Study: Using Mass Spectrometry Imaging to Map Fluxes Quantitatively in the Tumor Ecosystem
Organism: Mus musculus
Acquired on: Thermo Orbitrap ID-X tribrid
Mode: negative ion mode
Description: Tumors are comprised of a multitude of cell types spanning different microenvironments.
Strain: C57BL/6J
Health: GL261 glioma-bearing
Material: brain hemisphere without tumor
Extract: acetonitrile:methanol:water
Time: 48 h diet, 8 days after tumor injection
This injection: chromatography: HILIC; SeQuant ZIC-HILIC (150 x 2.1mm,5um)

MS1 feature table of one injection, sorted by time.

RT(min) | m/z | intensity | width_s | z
13.86 | 136.040 | 1.3e3 | 63 | -
13.89 | 410.859 | 7.9e3 | 12 | -
13.89 | 90.971 | 7.2e3 | 14 | -
13.89 | 88.040 | 6.4e3 | 20 | -
13.89 | 274.887 | 6.4e3 | 14 | -
13.89 | 94.990 | 5.6e3 | 18 | -
13.89 | 432.840 | 4.9e3 | 14 | -
13.89 | 608.805 | 2.5e3 | 16 | -
13.89 | 87.045 | 2.4e3 | 28 | -
13.89 | 272.880 | 2.3e3 | 10 | -
13.89 | 179.056 | 2.2e3 | 10 | -
13.89 | 454.823 | 1.9e3 | 10 | -
13.89 | 120.972 | 1.7e3 | 32 | -
13.89 | 234.932 | 1.6e3 | 18 | -
13.89 | 434.817 | 1.4e3 | 18 | -
13.89 | 317.860 | 1.4e3 | 18 | -
13.89 | 216.934 | 1.3e3 | 30 | -
13.93 | 157.123 | 5.5e3 | 42 | -
13.93 | 196.935 | 4.1e3 | 14 | -
13.93 | 138.935 | 3.5e3 | 30 | -
13.93 | 564.840 | 3.2e3 | 14 | -
13.93 | 586.822 | 3.1e3 | 18 | -
13.93 | 115.040 | 2.1e3 | 24 | -
13.93 | 127.015 | 1.9e3 | 91 | -
13.93 | 218.920 | 1.8e3 | 14 | -
13.93 | 86.025 | 1.7e3 | 36 | -
13.93 | 96.009 | 1.7e3 | 8 | -
13.96 | 98.025 | 5.8e3 | 16 | -
13.96 | 85.029 | 3.4e3 | 14 | -
13.96 | 88.988 | 2.7e3 | 14 | -
13.96 | 235.923 | 2.3e3 | 10 | -
13.96 | 130.051 | 1.8e3 | 59 | -
13.96 | 340.859 | 1.6e3 | 12 | -
13.96 | 452.815 | 1.6e3 | 22 | -
13.96 | 78.967 | 1.4e3 | 81 | -
13.99 | 191.020 | 1.6e4 | 22 | 1
13.99 | 116.928 | 1.0e4 | 14 | -
13.99 | 200.953 | 2.1e3 | 20 | -
13.99 | 116.964 | 1.8e3 | 16 | -
13.99 | 188.939 | 1.7e3 | 22 | -
